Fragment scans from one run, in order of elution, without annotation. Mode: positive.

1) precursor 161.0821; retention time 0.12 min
[[54.0345, 162]|[66.0345, 51]|[68.0501, 375]|[69.0453, 56]|[79.0297, 67]|[83.8896, 37]|[92.0500, 88]|[93.0451, 728]|[94.0535, 35]|[95.0607, 169]|[96.0448, 195]|[107.0608, 45]|[111.0554, 42]|[119.0606, 177]|[120.0558, 789]|[121.0638, 333]|[134.0713, 193]|[161.0822, 999]]

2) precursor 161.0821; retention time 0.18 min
[[54.0345, 163]|[67.0296, 90]|[68.0501, 363]|[69.0453, 56]|[79.0296, 165]|[92.0498, 92]|[93.0451, 730]|[95.0605, 157]|[96.0448, 220]|[107.0609, 39]|[108.0558, 103]|[111.0555, 100]|[119.0602, 166]|[120.0558, 819]|[121.0636, 296]|[134.0713, 229]|[161.0822, 999]]

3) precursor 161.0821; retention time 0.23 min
[[54.0344, 131]|[67.0296, 47]|[68.0500, 414]|[69.0453, 120]|[79.0296, 65]|[92.0499, 57]|[93.0451, 719]|[94.0402, 35]|[94.0531, 37]|[95.0608, 157]|[96.0448, 217]|[107.0604, 54]|[108.0559, 68]|[111.0556, 62]|[119.0604, 201]|[120.0558, 850]|[121.0638, 279]|[134.0710, 206]|[161.0821, 999]]

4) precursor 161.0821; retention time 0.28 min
[[54.0344, 88]|[67.0297, 34]|[68.0501, 290]|[69.0451, 65]|[79.0295, 63]|[92.0500, 157]|[93.0451, 628]|[95.0607, 249]|[96.0446, 261]|[105.0700, 55]|[111.0553, 44]|[119.0604, 212]|[120.0557, 822]|[121.0638, 325]|[133.1007, 59]|[134.0713, 98]|[161.0822, 999]]

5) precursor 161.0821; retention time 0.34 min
[[54.0345, 135]|[67.0296, 73]|[68.0500, 409]|[69.0451, 77]|[79.0295, 69]|[92.0498, 75]|[93.0451, 660]|[95.0606, 184]|[96.0447, 214]|[105.0450, 44]|[111.0554, 75]|[119.0604, 228]|[120.0557, 886]|[121.0639, 254]|[134.0715, 252]|[161.0822, 999]]

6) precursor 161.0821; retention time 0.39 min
[[50.9631, 34]|[66.0344, 53]|[68.0501, 350]|[79.0296, 66]|[92.0496, 61]|[93.0451, 523]|[94.0405, 42]|[95.0608, 202]|[96.0447, 209]|[111.0558, 46]|[119.0606, 74]|[120.0556, 761]|[121.0637, 250]|[134.0708, 187]|[161.0820, 999]]

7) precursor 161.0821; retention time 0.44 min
[[54.0345, 140]|[64.0874, 138]|[64.0902, 179]|[64.0933, 125]|[64.0969, 45]|[68.0501, 364]|[69.0451, 56]|[79.0296, 170]|[92.0497, 132]|[93.0451, 684]|[95.0608, 240]|[96.0447, 198]|[105.0449, 48]|[107.0605, 34]|[108.0557, 69]|[111.0554, 53]|[119.0605, 125]|[120.0557, 839]|[121.0641, 271]|[134.0714, 210]|[161.0825, 999]]

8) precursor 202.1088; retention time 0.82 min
[[79.0295, 47]|[93.0452, 54]|[120.0557, 164]|[134.0712, 54]|[161.0820, 999]|[162.0883, 61]|[179.0923, 62]|[202.1087, 125]]

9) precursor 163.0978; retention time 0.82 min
[[54.0345, 999]|[81.0452, 762]|[82.0530, 45]|[95.0607, 83]|[113.9639, 102]|[121.0635, 91]|[121.0760, 45]|[122.0714, 753]|[123.0789, 70]|[136.0868, 249]|[140.0818, 84]|[163.0976, 735]]

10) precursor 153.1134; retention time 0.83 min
[[70.9423, 48]|[71.9298, 667]|[71.9407, 97]|[72.9376, 323]|[90.9480, 106]|[110.0462, 74]|[111.0304, 44]|[111.9684, 74]|[112.0871, 64]|[112.9559, 57]|[112.9669, 78]|[130.9663, 789]|[148.9768, 999]|[153.1131, 112]]

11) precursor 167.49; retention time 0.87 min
[[61.0113, 184]|[62.0191, 84]|[62.9906, 146]|[71.9299, 100]|[72.9376, 84]|[78.0139, 258]|[79.0217, 546]|[81.0175, 54]|[89.9403, 65]|[90.9481, 156]|[102.9479, 48]|[114.9864, 95]|[115.9840, 101]|[116.9093, 179]|[117.9596, 76]|[123.9916, 73]|[124.9894, 95]|[134.9198, 999]|[134.9559, 117]|[143.9671, 46]|[149.9435, 41]|[150.9510, 183]|[152.9302, 266]|[152.9661, 41]|[157.0108, 192]]

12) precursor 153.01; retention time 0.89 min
[[61.0113, 246]|[62.0146, 42]|[63.0071, 266]|[70.9424, 91]|[71.9299, 106]|[72.9377, 153]|[79.0218, 497]|[90.9482, 87]|[101.0137, 350]|[109.0111, 551]|[110.0190, 51]|[111.0442, 51]|[111.9686, 165]|[114.0030, 84]|[118.0163, 117]|[122.9424, 180]|[123.0084, 999]|[125.0600, 44]|[129.9789, 40]|[130.9666, 91]|[132.0135, 65]|[134.9564, 89]|[137.9273, 83]|[139.0001, 47]|[141.0160, 162]|[148.9771, 155]|[150.9510, 120]]

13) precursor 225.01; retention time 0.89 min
[[55.9351, 98]|[61.0113, 233]|[62.0191, 999]|[64.0149, 75]|[71.9299, 180]|[72.9377, 80]|[87.9069, 45]|[90.9481, 122]|[105.9173, 45]|[118.9249, 76]|[134.9563, 72]|[136.9357, 45]|[137.0117, 239]|[146.9959, 110]|[150.9509, 99]|[151.9595, 44]|[155.0222, 95]|[165.0066, 722]|[166.0074, 65]|[178.9458, 60]|[179.9548, 75]|[183.0173, 101]|[196.9570, 41]]

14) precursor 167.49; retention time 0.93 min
[[61.0113, 213]|[62.0192, 61]|[62.9906, 157]|[71.9299, 94]|[72.9376, 100]|[78.0139, 261]|[79.0217, 517]|[89.9403, 63]|[90.9481, 167]|[114.9864, 81]|[115.9842, 41]|[116.9093, 173]|[123.9915, 45]|[124.9907, 47]|[134.9198, 999]|[134.9559, 104]|[139.0001, 52]|[141.0162, 50]|[143.9668, 56]|[150.9510, 157]|[152.9302, 299]|[157.0109, 324]]

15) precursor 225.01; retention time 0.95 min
[[55.9351, 91]|[61.0113, 174]|[62.0191, 999]|[64.0148, 78]|[71.9300, 163]|[72.9377, 83]|[90.9481, 113]|[105.9174, 55]|[118.9251, 89]|[119.0010, 43]|[134.9563, 67]|[137.0117, 239]|[146.9958, 118]|[150.9507, 76]|[151.9585, 52]|[155.0223, 112]|[165.0067, 851]|[166.0080, 83]|[178.9456, 55]|[179.9554, 53]|[183.0172, 102]]

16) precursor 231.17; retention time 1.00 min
[[55.0549, 42]|[85.9801, 228]|[114.0915, 999]|[115.0949, 40]|[131.1179, 191]|[213.1597, 119]|[214.1441, 58]]

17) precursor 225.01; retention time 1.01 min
[[55.9351, 96]|[61.0113, 177]|[62.0191, 987]|[63.0225, 57]|[64.0149, 81]|[71.9299, 158]|[72.9377, 83]|[87.9069, 42]|[89.9403, 48]|[90.9481, 128]|[105.9173, 54]|[118.9251, 82]|[119.0015, 48]|[134.9563, 55]|[137.0117, 299]|[146.9959, 131]|[150.9510, 80]|[151.9594, 66]|[152.9669, 42]|[155.0221, 132]|[155.9747, 55]|[165.0066, 999]|[166.0079, 101]|[178.9461, 51]|[179.9544, 43]|[183.0172, 135]]

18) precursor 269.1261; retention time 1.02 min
[[61.0112, 278]|[62.0191, 999]|[63.0268, 399]|[79.0217, 266]|[146.9461, 574]|[162.9516, 132]|[163.9590, 260]|[179.9543, 134]|[190.9353, 114]|[209.9651, 246]|[244.9601, 69]]

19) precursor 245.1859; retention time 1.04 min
[[69.0704, 55]|[96.0812, 78]|[114.0916, 999]|[115.0756, 47]|[132.1020, 227]|[134.9197, 52]|[167.9538, 132]|[185.9644, 222]|[227.1752, 139]|[228.1593, 568]|[245.1858, 142]]

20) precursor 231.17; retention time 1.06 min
[[64.9717, 58]|[85.9801, 57]|[101.0599, 42]|[114.0915, 999]|[131.1178, 175]|[213.1596, 121]|[214.1438, 52]]

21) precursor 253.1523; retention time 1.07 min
[[53.9969, 18]|[61.0113, 144]|[62.0189, 35]|[79.0217, 42]|[89.9490, 25]|[97.9272, 23]|[98.8823, 19]|[174.9512, 38]|[192.9622, 279]|[235.1415, 91]|[253.1523, 999]]

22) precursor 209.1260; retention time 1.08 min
[[61.0110, 14]|[62.0191, 23]|[71.9301, 16]|[81.0704, 163]|[125.8837, 13]|[134.9199, 51]|[145.0679, 99]|[152.9305, 16]|[167.9526, 81]|[185.9274, 141]|[185.9642, 78]|[186.9271, 25]|[203.9383, 310]|[209.1261, 999]]

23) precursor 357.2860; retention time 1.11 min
[[96.0811, 136]|[113.1076, 49]|[114.0915, 864]|[131.1179, 306]|[209.1648, 229]|[226.1911, 87]|[227.1753, 999]|[228.1786, 47]|[244.2018, 557]|[322.2488, 110]|[339.2751, 127]|[340.2592, 317]|[357.2859, 498]]

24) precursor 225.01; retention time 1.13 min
[[55.9351, 96]|[61.0113, 130]|[62.0191, 940]|[63.0225, 41]|[64.0149, 73]|[71.9299, 165]|[72.9377, 97]|[81.0704, 49]|[90.9482, 117]|[96.0813, 40]|[105.9176, 50]|[114.0914, 46]|[118.9248, 132]|[134.9560, 85]|[136.9354, 49]|[137.0116, 332]|[146.9957, 146]|[150.9513, 64]|[155.0223, 108]|[155.9750, 48]|[165.0066, 999]|[166.0076, 73]|[178.9460, 54]|[183.0172, 125]]

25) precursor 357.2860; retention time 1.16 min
[[96.0811, 174]|[113.1073, 59]|[114.0915, 951]|[131.1179, 327]|[209.1647, 253]|[226.1913, 85]|[227.1752, 999]|[228.1788, 41]|[244.2018, 570]|[322.2487, 95]|[339.2752, 120]|[340.2592, 356]|[357.2857, 482]]

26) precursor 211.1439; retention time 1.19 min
[[69.0705, 152]|[96.0811, 183]|[98.0603, 219]|[110.0601, 333]|[114.0915, 160]|[148.1120, 142]|[152.1069, 53]|[166.1225, 735]|[176.1069, 337]|[194.1173, 999]|[195.1202, 71]|[211.1441, 49]]

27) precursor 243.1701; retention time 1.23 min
[[85.0652, 345]|[113.0598, 266]|[114.0914, 999]|[131.1178, 128]]

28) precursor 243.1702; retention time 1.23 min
[[85.0652, 433]|[113.0599, 275]|[114.0914, 999]|[115.0948, 131]|[131.1178, 133]]

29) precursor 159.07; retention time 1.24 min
[[55.9350, 838]|[57.0342, 57]|[70.9583, 54]|[72.9376, 154]|[73.9454, 67]|[78.9974, 43]|[88.9688, 133]|[89.9402, 57]|[90.9480, 179]|[97.0078, 81]|[105.9349, 50]|[106.9921, 156]|[107.9506, 147]|[113.9638, 81]|[114.9715, 107]|[117.9347, 70]|[117.9596, 43]|[125.0025, 215]|[125.9609, 108]|[128.9507, 999]|[135.9452, 486]|[146.9611, 338]|[153.9557, 205]]

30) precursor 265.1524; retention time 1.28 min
[[61.0112, 37]|[79.0213, 37]|[96.9293, 17]|[139.1081, 19]|[142.9501, 192]|[185.0324, 117]|[186.9409, 24]|[204.9647, 42]|[205.9265, 20]|[247.0239, 45]|[265.1517, 999]]

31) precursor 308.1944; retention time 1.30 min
[[65.9187, 119]|[154.9853, 32]|[173.0269, 26]|[188.1903, 21]|[262.1523, 48]|[308.1939, 999]]

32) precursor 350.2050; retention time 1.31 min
[[332.1943, 999]|[333.1976, 55]|[350.2053, 954]]

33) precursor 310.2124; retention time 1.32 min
[[84.0448, 145]|[96.0447, 140]|[114.0915, 405]|[131.1179, 132]|[152.1068, 821]|[162.0910, 342]|[179.1174, 125]|[180.1016, 999]]

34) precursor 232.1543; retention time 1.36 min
[[55.0549, 64]|[96.0811, 58]|[101.0600, 48]|[114.0914, 999]|[115.0760, 41]|[132.1019, 172]|[214.1437, 291]]

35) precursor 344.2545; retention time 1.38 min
[[89.0599, 52]|[96.0811, 62]|[114.0915, 999]|[131.1179, 188]|[227.1752, 385]|[228.1593, 137]|[244.2017, 134]|[326.2436, 158]|[327.2267, 129]]

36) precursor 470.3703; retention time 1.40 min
[[96.0811, 229]|[113.1075, 83]|[114.0915, 999]|[131.1178, 199]|[209.1647, 467]|[226.1913, 214]|[227.1752, 918]|[228.1593, 135]|[228.1794, 50]|[244.2018, 479]|[322.2485, 340]|[339.2755, 126]|[340.2590, 429]|[357.2858, 472]|[358.2893, 60]|[435.3338, 57]|[452.3596, 185]|[453.3429, 246]|[470.3700, 462]]

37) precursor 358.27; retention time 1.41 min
[[63.9145, 62]|[96.0811, 147]|[114.0915, 999]|[132.1018, 170]|[209.1647, 170]|[227.1752, 391]|[228.1592, 904]|[229.1627, 48]|[245.1857, 484]|[322.2482, 77]|[340.2590, 170]|[341.2425, 283]|[358.2697, 336]]

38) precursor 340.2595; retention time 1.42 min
[[69.0704, 133]|[96.0812, 783]|[97.0651, 46]|[113.1076, 323]|[114.0915, 908]|[115.0756, 47]|[209.1648, 999]|[210.1683, 63]|[226.1912, 113]|[227.1753, 506]|[228.1594, 103]|[322.2487, 316]|[340.2593, 657]]

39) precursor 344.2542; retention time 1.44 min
[[89.0600, 289]|[114.0915, 999]|[131.1181, 104]|[133.0858, 44]|[227.1747, 290]|[228.1601, 87]|[244.2024, 121]|[326.2429, 137]|[327.2275, 78]]

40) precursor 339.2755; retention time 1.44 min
[[69.0704, 15]|[96.0811, 108]|[113.1074, 33]|[114.0916, 307]|[209.1647, 86]|[226.1915, 38]|[227.1753, 134]|[322.2492, 24]|[339.2754, 999]]

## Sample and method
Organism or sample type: Euphorbiaceae
Mass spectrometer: Q-Exactive Plus
Preparation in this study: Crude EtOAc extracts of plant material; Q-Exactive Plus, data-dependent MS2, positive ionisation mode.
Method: Q-Exactive Plus, ddMS2, positive mode
Material: plant crude extract
Setting: New Caledonia
Extract: ethyl acetate
Dataset: New Caledonian Euphorbiaceae part1
Keywords: euphorbiaceae, new-caledonia
